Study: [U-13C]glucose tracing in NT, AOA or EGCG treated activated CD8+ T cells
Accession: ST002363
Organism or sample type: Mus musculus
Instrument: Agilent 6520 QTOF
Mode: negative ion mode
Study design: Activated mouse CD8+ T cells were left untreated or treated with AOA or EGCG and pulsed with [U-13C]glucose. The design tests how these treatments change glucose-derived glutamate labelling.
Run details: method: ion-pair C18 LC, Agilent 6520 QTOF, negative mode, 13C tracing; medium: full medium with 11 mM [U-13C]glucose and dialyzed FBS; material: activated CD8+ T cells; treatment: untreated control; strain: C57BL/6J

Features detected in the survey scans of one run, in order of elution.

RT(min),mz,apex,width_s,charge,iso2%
3.84,241.007,2.5e3,7,-,-
3.84,477.018,1.4e3,6,-,-
3.84,583.023,1.3e3,9,-,-
3.84,162.992,1.3e3,7,-,-
3.84,481.015,1.5e3,3,-,-
3.84,441.013,1.4e3,2,-,-
3.84,181.001,1.3e3,3,-,-
3.84,547.024,1.2e3,9,-,-
3.84,271.007,1.2e3,3,-,-
3.85,339.006,1.7e3,2,-,-
3.85,289.017,1.6e3,3,-,-
3.85,287.005,1.5e3,4,-,-
3.85,343.005,1.5e3,5,-,-
3.85,307.003,1.8e3,4,-,-
3.85,351.009,1.6e3,3,-,-
3.85,331.014,1.3e3,2,-,-
3.86,130.993,2.1e3,8,-,-
3.86,309.004,2.1e3,7,-,-
3.86,277.004,1.8e3,1,-,-
3.86,415.022,1.2e3,1,-,-
3.86,311.004,1.2e3,2,-,-
3.86,237.057,1.4e3,3,-,-
3.86,191.009,1.2e3,7,-,-
3.86,177.005,1.7e3,4,-,-
3.86,359.006,1.5e3,9,-,-
3.86,353.008,1.5e3,4,-,-
3.86,427.015,1.4e3,7,-,-
3.86,471.015,1.3e3,10,-,-
3.87,267.009,2.5e3,4,-,-
3.87,355.013,2.1e3,8,-,-
3.87,236.996,1.5e3,8,-,-
3.87,423.012,1.4e3,4,-,-
3.87,325.007,1.3e3,5,-,-
3.87,151.042,1.6e3,9,-,-
3.87,357.009,1.6e3,6,-,-
3.87,569.024,1.5e3,9,-,-
3.87,345.005,1.5e3,5,-,-
3.87,389.009,1.5e3,6,-,-
3.87,218.999,1.3e3,10,-,-
3.87,182.996,1.3e3,5,-,-
3.88,448.138,2.7e3,20,-,-
3.88,319.006,1.7e3,5,-,-
3.88,193.014,1.6e3,2,-,-
3.88,401.070,1.5e3,2,-,-
3.88,411.010,1.4e3,8,-,-
3.88,441.016,1.3e3,2,-,-
3.88,555.024,1.2e3,3,-,-
3.88,225.003,1.2e3,3,-,-
3.88,289.023,1.6e3,6,-,-
3.88,377.010,1.6e3,8,-,-
3.88,401.009,1.5e3,5,-,-
3.88,313.006,1.3e3,3,-,-
3.88,115.045,2.7e3,4,-,-
3.88,683.017,1.7e3,16,-,-
3.88,549.013,1.2e3,6,1,-
3.89,209.006,1.9e3,6,-,-
3.89,339.009,1.6e3,4,-,-
3.89,469.016,1.4e3,6,1,-
3.89,293.007,1.3e3,3,-,-
3.89,285.125,1.3e3,3,-,-
3.89,315.008,1.3e3,4,-,-
3.89,415.012,1.2e3,6,-,-
3.90,253.002,1.4e3,2,-,-
3.90,481.013,1.3e3,10,-,-
3.90,307.004,1.7e3,10,-,-
3.90,301.005,1.5e3,5,-,-
3.90,224.999,1.3e3,2,-,-
3.90,387.010,1.3e3,3,-,-
3.90,234.053,3.5e3,8,-,-
3.90,236.057,3.3e3,7,-,-
3.90,146.045,2.5e3,6,-,-
3.90,244.993,1.8e3,2,-,-
3.90,202.999,1.6e3,2,-,-
3.90,139.006,1.6e3,19,-,-
3.90,281.020,1.4e3,2,-,-
3.91,115.047,2.5e3,6,-,-
3.91,413.016,1.4e3,4,-,-
3.91,487.012,1.2e3,5,-,-
3.91,373.008,1.3e3,6,-,-
3.92,232.051,3.2e3,7,-,-
3.92,226.990,2.7e3,3,-,-
3.92,241.004,1.5e3,4,-,-
3.92,345.009,1.3e3,2,-,-
3.92,237.058,1.6e3,5,-,-
3.92,245.987,1.9e3,22,-,-
3.92,100.932,1.4e3,3,-,-
3.93,369.006,1.2e3,4,-,-
3.93,247.019,1.6e3,1,-,-
3.94,193.022,1.4e3,5,-,-
3.95,144.999,1.6e3,1,-,-
3.96,217.993,1.2e3,7,-,-
3.96,226.994,1.5e3,2,-,-
3.97,247.024,1.3e3,1,-,-
3.99,317.006,1.3e3,6,-,-
4.00,252.998,1.4e3,4,-,-
4.00,305.004,1.3e3,7,-,-
4.01,281.035,1.6e3,2,-,-
4.02,276.029,4.3e3,15,-,-
4.02,207.011,1.7e3,2,-,-
4.03,280.040,2.8e3,6,-,-
